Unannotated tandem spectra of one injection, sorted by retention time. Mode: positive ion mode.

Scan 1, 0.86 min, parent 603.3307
strong (>30%): 345.2400 289.0888 327.1600 349.1435 125.0576 243.1718 259.0959
medium (5-30%): 289.1225 81.0312 346.2437 177.0528 350.1440 373.0367 281.0724

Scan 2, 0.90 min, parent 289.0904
strong (>30%): 229.0853 289.0875 251.0674 243.0504
medium (5-30%): 127.0396 275.0763 266.0673 267.0004 175.0366 230.0882 215.0658 267.0825 269.0619 130.0188

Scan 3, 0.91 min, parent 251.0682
strong (>30%): 251.0683
medium (5-30%): 105.0328 136.0626
weak (<5%): 244.9561 133.1036 203.0956 165.0206 204.0488 114.0614 131.0457 109.0987 175.0073 121.0617 132.9799

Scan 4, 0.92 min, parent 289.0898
strong (>30%): 229.0862 289.0898 251.0686 243.0485
medium (5-30%): 275.0724 175.0374 285.0136 230.0832 259.0913 266.0757 266.9981 257.0619 195.0362 187.0432

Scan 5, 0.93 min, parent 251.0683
strong (>30%): 251.0685
medium (5-30%): 136.0634 105.0321
weak (<5%): 95.0834 162.9955 152.0773 128.0832 196.0518 203.0623 123.0418 196.0927 158.9722 111.0454 137.0620

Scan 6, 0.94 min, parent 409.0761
strong (>30%): 409.0770 407.1536 105.0335 177.0545
medium (5-30%): 145.0282 233.0289 229.0864 199.0337 150.0894 160.9916 232.9906 181.0900 254.9961 245.0956

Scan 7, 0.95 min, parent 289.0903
strong (>30%): 229.0860 289.0900
medium (5-30%): 251.0684 275.0767 266.0708 269.0795 243.0481 271.0800 267.0000 273.0499 272.1278 259.0998 101.0255 285.0159

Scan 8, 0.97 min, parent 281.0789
strong (>30%): 281.0813
medium (5-30%): 162.0339 177.0510 108.0878 236.1064
weak (<5%): 258.0801 196.0775 150.0526 106.9883 129.0175 83.0478 177.9675 163.0308 248.1273

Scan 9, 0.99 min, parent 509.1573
strong (>30%): 281.0804 251.0689
medium (5-30%): 299.0890 282.0824 269.0771 177.0538 252.0746
weak (<5%): 260.0992 259.0970 185.0426 213.0479 167.0664 300.0962 229.0867

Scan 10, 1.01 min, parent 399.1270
strong (>30%): 399.1259 397.0775 177.0565
medium (5-30%): 121.0632 281.0802 197.0114 386.1039 160.0786 127.0364 248.9887 395.1177 257.0370 85.0279 105.0325

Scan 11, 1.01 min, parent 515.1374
strong (>30%): 259.0960
medium (5-30%): 289.0907 515.1341 260.0994 229.0486 189.0575 205.0972 188.0730 217.0494 205.0465
weak (<5%): 243.0486 227.0739 283.0889 144.0807

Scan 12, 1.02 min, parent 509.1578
strong (>30%): 281.0791 251.0698
medium (5-30%): 282.0809 299.0917 252.0733 269.0812 177.0523
weak (<5%): 261.1041 337.0567 230.0911 227.0882 300.0880 259.0966 197.0778

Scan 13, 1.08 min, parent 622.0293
strong (>30%): 622.0307
medium (5-30%): 540.0018 289.9399 247.9318 397.0772 245.9404 254.9220 477.9850 455.9832
weak (<5%): 288.9398 331.1034 393.3024 329.9574 312.1411

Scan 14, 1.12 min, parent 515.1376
strong (>30%): 259.0966 515.1368 289.0905
medium (5-30%): 188.0711 205.0969 205.0491 260.0983 243.0487 267.0871 229.0506 227.0691 127.0400 146.0599 513.1579

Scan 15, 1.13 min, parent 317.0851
strong (>30%): 105.0333 317.0856
medium (5-30%): 106.0374 123.0433 101.0234
weak (<5%): 77.0385 153.0534 155.0335 147.0282 273.0912 129.0175 196.0705 259.0976

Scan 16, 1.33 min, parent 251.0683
strong (>30%): 251.0691
medium (5-30%): 85.0284 105.0355 204.0729 145.0250 128.0395 151.0383 86.0138 249.1167 110.0978 134.0385 217.0753 171.0806 195.0634

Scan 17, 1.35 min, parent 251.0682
strong (>30%): 251.0670
medium (5-30%): 177.0647 123.0454 231.0885 122.0590 129.0558 208.0659 111.0364 195.0477 127.0434 85.0298 131.0494 138.1014 223.0582

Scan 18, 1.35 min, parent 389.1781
strong (>30%): 177.0552 389.1787
medium (5-30%): 145.0289 178.0594 207.0652 387.1644
weak (<5%): 117.0338 149.0603 175.0388 387.0909 369.1172

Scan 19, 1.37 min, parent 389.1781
strong (>30%): 177.0551 145.0281
medium (5-30%): 389.1763 207.0653 117.0330 178.0598 387.1644
weak (<5%): 149.0607 175.0397 119.0504 127.0381 179.0629 181.0504 231.0666

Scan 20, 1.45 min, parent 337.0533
strong (>30%): 337.0544
medium (5-30%): 177.0525
weak (<5%): 319.0433 145.0305 292.0810 177.1533 115.0735 147.0460 209.0288 335.1891 207.0683 166.0476 250.0535 335.1192

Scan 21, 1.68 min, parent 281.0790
strong (>30%): 281.0810 177.0553 145.0292
medium (5-30%): 221.0824 178.0583 120.0826 83.0486 204.0638 234.1490 222.0882 131.0866 262.0335 81.0371 113.0620

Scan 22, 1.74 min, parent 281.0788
strong (>30%): 281.0798
medium (5-30%): 229.0896 143.0869 221.0790 120.0425 177.0535 191.0718 145.0242 159.1147 123.0047 116.0691 154.0281 177.0901 180.0162

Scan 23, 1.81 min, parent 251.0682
strong (>30%): 206.0818 120.0810
medium (5-30%): 146.0602 188.0708 251.0710 234.0793 207.0852
weak (<5%): 121.0852 118.0661 192.0651 166.0908

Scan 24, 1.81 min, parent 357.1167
strong (>30%): 177.0543 197.1191 357.1175
medium (5-30%): 317.0597 198.1233 145.0298 179.1077 266.0425 178.0614 146.0303 339.1064 355.1766 131.0827 161.0976

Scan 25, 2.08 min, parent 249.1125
strong (>30%): 249.1139
medium (5-30%): 187.0758 204.0775 173.0601 189.0887 131.0854 231.1034 85.0290 199.0719
weak (<5%): 129.0754 170.0720 142.0780 145.0252 159.0808

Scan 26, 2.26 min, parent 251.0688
strong (>30%): 251.0682
medium (5-30%): 177.0572 191.1429 151.0358 145.0298 137.0974 178.0584 155.0711 137.0269 197.1371 217.1321 206.1160 233.1496 161.0090

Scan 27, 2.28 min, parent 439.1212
strong (>30%): 439.1213 353.0856
medium (5-30%): 354.0887 151.0405 169.0970
weak (<5%): 127.0380 437.1396 155.1422 293.0631 335.0684 85.0295 81.0678 107.0826 423.1613

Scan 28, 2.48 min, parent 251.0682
strong (>30%): 251.0672 136.1131 181.1087 182.1144
medium (5-30%): 166.0877 135.1189 249.1064 188.0781 159.0322 137.1195 116.0690 107.0849 137.1326 160.0842

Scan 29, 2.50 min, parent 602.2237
strong (>30%): 234.1128 602.2225 232.0969 190.0866
medium (5-30%): 600.2064 249.1128 189.0804 207.0653 396.1707 235.1146 233.0998 177.0553 345.2411 394.1516

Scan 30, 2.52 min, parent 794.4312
strong (>30%): 794.4305
medium (5-30%): 177.0545 766.4266 777.4092 207.0665 334.1845 212.1400
weak (<5%): 145.0314 678.3735 536.2650 181.0477 484.2123 242.0931 264.1288

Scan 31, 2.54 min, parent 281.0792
strong (>30%): 138.0632 201.0053 210.0334 111.1024 201.0652 161.0401 97.0275 174.0339 240.0748 259.0139 148.1098 163.0782 242.0094 135.0348

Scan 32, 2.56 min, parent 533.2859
strong (>30%): 533.2867 207.0647
medium (5-30%): 175.0384 259.0965 160.0750 177.0561 121.1003
weak (<5%): 369.1171 147.0443 337.1001 145.0268 213.0921 161.0795 470.2159

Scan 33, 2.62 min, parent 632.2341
strong (>30%): 264.1237 632.2351
medium (5-30%): 265.1268 177.0552 207.0672 220.0976 205.0741 219.0891
weak (<5%): 175.0404 204.0680 246.1120 249.0997

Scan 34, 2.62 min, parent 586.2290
strong (>30%): 380.1710 586.2280 218.1165 207.0652 175.0384
medium (5-30%): 381.1734 219.1213 147.0424 200.1089 174.0915 208.0685 119.0479 177.0557 145.0274

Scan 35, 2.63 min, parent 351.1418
strong (>30%): 351.1444 247.1318 127.0009
medium (5-30%): 349.1398 248.1363 265.1429 207.0650 162.0924 121.1001 105.0678
weak (<5%): 129.0648 219.1052 184.9909 151.0794

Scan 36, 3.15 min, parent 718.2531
strong (>30%): 209.0814 387.1446 191.0702 151.0398
medium (5-30%): 137.0606 177.0546 181.0490 388.1475 263.0919 210.0859 223.0429 149.0597 163.0749 355.1185

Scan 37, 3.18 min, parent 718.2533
strong (>30%): 209.0813 387.1460 191.0704 137.0609 151.0392
medium (5-30%): 417.1558 177.0559 149.0602 167.0690 207.0644 388.1452 181.0496 210.0852 355.1173

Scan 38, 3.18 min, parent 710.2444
strong (>30%): 207.0647 153.0562 500.1569 468.1270 353.1038 175.0399
medium (5-30%): 201.0537 501.1625 469.1335 177.0533 208.0713 293.0795 369.1224 337.1090

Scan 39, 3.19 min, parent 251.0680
strong (>30%): 251.0696
medium (5-30%): 105.0338 107.0868 123.0443 123.0641 83.0489 237.0148 155.8843 119.0838 124.9974 173.0250 105.0702 181.0819 199.1473

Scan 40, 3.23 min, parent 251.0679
strong (>30%): 251.0674
medium (5-30%): 85.0282 238.0843 177.0040 202.1204 188.0798 249.1125 179.1082 178.0461 135.1209 185.9850 132.0892 121.0450 177.9538

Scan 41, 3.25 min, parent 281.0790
strong (>30%): 281.0811
medium (5-30%): 196.1086 242.1186 261.1063 133.0306 131.0836 139.0066 149.1325 153.0541 129.0727 173.0128 217.1040 249.0781 167.1157

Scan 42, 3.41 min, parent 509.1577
strong (>30%): 281.0786 251.0677
medium (5-30%): 282.0804 177.0550 207.0669 348.1060 129.0496 507.1714 299.0922 139.0403 258.0746 272.0555 252.0701 425.2112

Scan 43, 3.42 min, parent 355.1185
strong (>30%): 201.0549 337.1082 295.0952 137.0593 119.0503 288.0860 149.0576 229.0888 305.0781 162.0695
medium (5-30%): 163.0739 177.0533 189.0696 207.0789

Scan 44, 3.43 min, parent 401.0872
strong (>30%): 105.0337
medium (5-30%): 205.0524 145.0272 208.0715 127.0399 335.1250 81.0342 323.0776 354.0869 399.1567 399.2549 194.0828 220.0512 177.0525

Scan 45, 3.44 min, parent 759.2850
strong (>30%): 207.0654 161.0599
medium (5-30%): 193.0867 191.0706 219.1038 133.0653 175.0397 369.1201 177.0560 147.0432 208.0693 167.0714 355.1179 337.1088

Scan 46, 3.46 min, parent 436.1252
strong (>30%): 274.0715 436.1248
medium (5-30%): 275.0742 231.0529 273.1485
weak (<5%): 167.0693 232.0539 230.0441 291.1649 276.0772 177.0535 209.1162

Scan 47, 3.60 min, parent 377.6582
strong (>30%): 377.6584
weak (<5%): 345.1445 363.1551 368.6518 354.6572 369.1516 348.1479 355.1604 120.0808 311.1371 363.6532 283.1044 180.0657 362.6510

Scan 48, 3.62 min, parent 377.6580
strong (>30%): 377.6584
weak (<5%): 313.1445 268.1049 350.6518 345.6551 360.1422 292.1105 309.0983 376.1204 275.1201 334.1406 298.1069 99.0433 296.1357

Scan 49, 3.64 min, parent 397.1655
strong (>30%): 134.0606 397.1669
medium (5-30%): 296.1165 273.1125 116.0488 137.0585 129.0670 153.0547 379.1529 395.2083 265.0935 152.0686
weak (<5%): 109.0282 261.0858

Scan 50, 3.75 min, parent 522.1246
strong (>30%): 274.0714 522.1263
medium (5-30%): 275.0765 231.0560 177.0553 137.0593 276.0779
weak (<5%): 203.0581 259.0476 121.1028 397.2308 105.0323 97.0278 200.0752

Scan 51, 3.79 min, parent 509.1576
strong (>30%): 281.0795 251.0703
medium (5-30%): 507.2247 165.0911 282.0805 289.0570 299.0872 269.0793 270.0852 185.1132 123.0814
weak (<5%): 187.1033 265.0870 203.0675

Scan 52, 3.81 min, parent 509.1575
strong (>30%): 281.0791 165.0911 251.0676 507.2205
medium (5-30%): 282.0853 299.0944 289.0540 259.0951 166.0950 300.1021 269.0773 283.0784 187.1481 162.1525

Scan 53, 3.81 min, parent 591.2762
strong (>30%): 591.2805 207.0672 369.1508
medium (5-30%): 369.1142 201.1623 175.0370 208.0636 351.1453 147.0454 288.0801 370.1504 120.0801 179.0676 163.0809

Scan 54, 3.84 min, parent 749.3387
strong (>30%): 629.2989 630.3047 128.1107 713.3197 167.0701 731.3165 587.2861 207.0628
medium (5-30%): 177.0553 120.0814 162.0932 175.0374 147.0419 183.1132

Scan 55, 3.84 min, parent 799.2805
strong (>30%): 167.0695 137.0599 369.1346 177.0555 201.0568 351.1243 367.1161 259.0969 207.0661 533.1753 213.0552 797.3900 215.0732 353.1000

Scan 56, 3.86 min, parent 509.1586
strong (>30%): 281.0786 251.0674 507.2203
medium (5-30%): 282.0786 299.0910 289.0521 178.0501 165.0898 177.0542 269.0796 149.0613 121.0990 216.0752 131.0449

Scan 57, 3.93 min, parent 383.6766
strong (>30%): 383.6746
medium (5-30%): 374.6695 360.6745 375.1739 368.6749
weak (<5%): 313.1398 369.6773 130.0651 361.1706 354.6743 369.1730 220.0396 327.1352 375.6760

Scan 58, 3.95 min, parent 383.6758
strong (>30%): 383.6756
medium (5-30%): 130.0667 374.6708 369.6784 367.1215 313.1374 153.0582 355.1149
weak (<5%): 308.0724 312.1422 360.6747 252.0722 361.6824 167.0687

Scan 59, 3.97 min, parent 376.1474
strong (>30%): 376.1470 130.0643
medium (5-30%): 170.0601
weak (<5%): 360.0805 312.1214 362.1492 260.0710 347.1054 228.0670 322.1032 323.1053 137.0589 131.0686 182.0560

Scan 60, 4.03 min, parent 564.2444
strong (>30%): 318.0981
medium (5-30%): 303.0748 319.0993 564.2419 121.0650 257.0656 115.0552 177.0572 195.0625
weak (<5%): 487.1979 129.1026 177.0898 277.1912 260.0599

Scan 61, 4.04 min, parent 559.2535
strong (>30%): 559.2516
medium (5-30%): 557.1288 85.0282 311.1505 556.7106 199.1159 365.1794 259.0956 137.0613 306.0853 235.1086 400.6545 221.0838 176.0760

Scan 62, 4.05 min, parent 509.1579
strong (>30%): 281.0768 251.0668
medium (5-30%): 507.2249 282.0839 299.0895 165.0928 289.0552 147.0437 179.0700 269.0769 181.0463 283.1230 506.2202 470.1505

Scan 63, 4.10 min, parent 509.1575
strong (>30%): 281.0786 507.2197 251.0673 165.0914
medium (5-30%): 299.0886 289.0520 282.0835 269.0738 252.0729 157.0644 213.0417 133.0268 373.1943 491.2270

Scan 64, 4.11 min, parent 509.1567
strong (>30%): 281.0785 251.0685
medium (5-30%): 165.0929 507.2148 282.0855 299.0856 289.0514 252.0689 280.1308
weak (<5%): 269.0769 300.0875 291.1046 137.0581 369.1378

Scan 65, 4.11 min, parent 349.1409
strong (>30%): 349.1394
medium (5-30%): 336.0684 265.1346 289.1438 149.0622 269.1359 321.0420 230.0906 189.0606 334.1875 225.1887 207.0632 151.1167 168.0017

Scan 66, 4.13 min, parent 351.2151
strong (>30%): 351.2160
medium (5-30%): 349.1418 306.0990
weak (<5%): 227.0665 322.1118 277.0892 188.1165 306.2011 328.1520 185.0145 137.0575 270.0495 130.0869 268.0834

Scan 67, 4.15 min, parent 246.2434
strong (>30%): 246.2435 189.0555 131.0499
medium (5-30%): 229.0843 211.0740
weak (<5%): 113.0596 88.0748 202.2188 106.0848 159.0724 187.0360 203.0752 185.0592 133.0631

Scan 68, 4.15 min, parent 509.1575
strong (>30%): 281.0796 251.0677
medium (5-30%): 282.0838 507.2232 299.0895 165.0919 252.0786
weak (<5%): 414.0693 167.0674 300.0960 109.1001 177.0917 506.1874 283.1157

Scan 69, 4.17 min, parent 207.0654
strong (>30%): 207.0673 175.0376
medium (5-30%): 147.0440 119.0465 149.0254 164.0504 189.1330 179.0742 189.0897 163.0397 187.1180 118.0359 107.0474 84.9617

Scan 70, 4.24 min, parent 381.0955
strong (>30%): 381.0969
medium (5-30%): 313.1474 351.0473 257.0810
weak (<5%): 241.0977 314.1490 176.0788 365.0635 361.9018 352.0599 235.1381 177.0601 231.1375 177.0109

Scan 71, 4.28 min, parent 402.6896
strong (>30%): 402.6896
medium (5-30%): 130.0651
weak (<5%): 353.1668 170.0610 388.6948 331.6552 339.1588 131.0683 338.1638 353.6731 389.1945 339.6593 393.6868 338.6586

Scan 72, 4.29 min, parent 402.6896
strong (>30%): 402.6903
medium (5-30%): 130.0651
weak (<5%): 339.1580 170.0604 353.1682 388.6922 131.0678 338.1625 353.6644 339.6573 338.6602 324.1614 247.1258 332.1511

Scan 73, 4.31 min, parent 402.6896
strong (>30%): 402.6900
medium (5-30%): 130.0650
weak (<5%): 353.1614 388.6960 338.1597 324.6575 353.6612 315.1117 131.0689 380.1860 394.1978 260.1131 323.6524 389.1814

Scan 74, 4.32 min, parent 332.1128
strong (>30%): 332.1137 317.0903
medium (5-30%): 316.0574 302.0651 260.0544 274.0698 318.0956 259.0485 299.0782 256.0625 137.0584
weak (<5%): 214.0515 246.0738 242.0416

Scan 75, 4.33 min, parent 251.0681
strong (>30%): 251.0675
medium (5-30%): 229.0812 216.9723 141.0982 152.0680 137.0509 91.0602 95.0851 119.0442

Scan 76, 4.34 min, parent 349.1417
strong (>30%): 349.1422
medium (5-30%): 233.1902 347.0872 333.0861 332.0563 167.0808 335.0810 133.0597 123.0073 282.1073 229.0385 272.0585 316.0197 216.0599

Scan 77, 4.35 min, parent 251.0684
strong (>30%): 251.0720
medium (5-30%): 107.0864 203.0693 159.1237 234.0490 155.1046
weak (<5%): 109.0657 249.1124 163.0729 233.1434 143.0853 219.0078 120.0424 138.1468

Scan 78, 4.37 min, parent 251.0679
strong (>30%): 251.0678
medium (5-30%): 128.0614 120.0822 153.0575 205.0822 195.0624 85.0705 109.0694
weak (<5%): 173.0143 84.9597

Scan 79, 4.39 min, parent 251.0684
strong (>30%): 251.0694
medium (5-30%): 233.1481 97.0291 216.0852 208.1103 193.0940 248.0925 229.0739 93.0523 206.0128 165.1309 204.0739 186.0239 211.8497

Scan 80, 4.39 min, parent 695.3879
strong (>30%): 695.3905 207.0663
medium (5-30%): 256.1444 355.1764 177.0551 284.1417 175.0402 667.3947 483.2360 582.3041 596.3223 125.0714 159.0923 468.2607

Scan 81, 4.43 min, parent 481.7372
strong (>30%): 481.7353 223.0951 251.0664
medium (5-30%): 472.7348 269.0797 473.2277 458.7306 251.1215 224.1019 242.0987 473.7360 185.1008 467.2335
weak (<5%): 201.0517

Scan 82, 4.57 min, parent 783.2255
strong (>30%): 411.1047 395.1117
medium (5-30%): 412.1100 381.0587 396.1122 365.0631 779.3802 780.3815 382.0613
weak (<5%): 413.1139 380.0847 397.1151 366.0714 177.0567

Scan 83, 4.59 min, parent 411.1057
strong (>30%): 411.1063
medium (5-30%): 381.0558 396.0835
weak (<5%): 382.0589 120.0825 123.0439 159.0929 366.0555 265.1160 328.1259 162.0569 109.0299 181.0856 241.0502

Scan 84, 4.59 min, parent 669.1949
strong (>30%): 411.1066
medium (5-30%): 177.0542 381.0581 412.1107 382.0715 396.0803 441.1187 145.0271
weak (<5%): 432.1514 244.0621 413.0961 475.3403 345.2340 207.0761

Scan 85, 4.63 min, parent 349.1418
strong (>30%): 349.1451 197.0442 347.1090 182.0164
medium (5-30%): 149.0595 177.0553 223.0113 137.0181 250.0581 178.0603 305.0783 331.0351 347.1680 143.1066

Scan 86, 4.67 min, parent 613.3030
strong (>30%): 613.3036
medium (5-30%): 570.2650 120.0800 259.1811 167.1174 354.0912 571.2648 285.1591 500.2112 146.0955 112.1113 188.1434 585.3104 303.0866

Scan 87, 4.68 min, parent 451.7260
strong (>30%): 451.7261
medium (5-30%): 345.6698
weak (<5%): 437.7332 261.1153 402.2076 389.1996 402.7039 229.0825 438.2314 223.0911 276.1036 310.1519 296.1323 279.1459

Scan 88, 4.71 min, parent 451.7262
strong (>30%): 451.7261
medium (5-30%): 438.2295
weak (<5%): 437.7311 345.6675 310.1486 402.2086 296.1353 388.1935 352.6765 442.7192 346.1695 287.1351 388.6947 315.6713

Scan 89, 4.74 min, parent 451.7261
strong (>30%): 451.7247
medium (5-30%): 437.7272
weak (<5%): 402.2109 402.7078 345.6670 442.7181 438.2275 294.1485 267.1425 388.1946 410.6965 346.1773 389.7010 130.0647

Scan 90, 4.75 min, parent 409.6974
strong (>30%): 409.6976
medium (5-30%): 130.0652
weak (<5%): 360.1794 345.1684 374.1783 345.6689 395.6973 339.1574 170.0592 396.2052 332.1726 331.6707 360.6828 131.0672

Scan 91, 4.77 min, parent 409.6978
strong (>30%): 409.6964
medium (5-30%): 130.0651
weak (<5%): 345.1680 360.1820 331.6715 170.0624 345.6743 360.6830 131.0678 395.6960 387.1933 281.0886 246.1168 374.1787

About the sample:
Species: Citrus sinensis
Mass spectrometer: maXis 4G
Preparation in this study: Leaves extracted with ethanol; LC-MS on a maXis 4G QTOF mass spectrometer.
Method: maXis 4G LC-MS
Extract: ethanol
Material: leaf
Dataset: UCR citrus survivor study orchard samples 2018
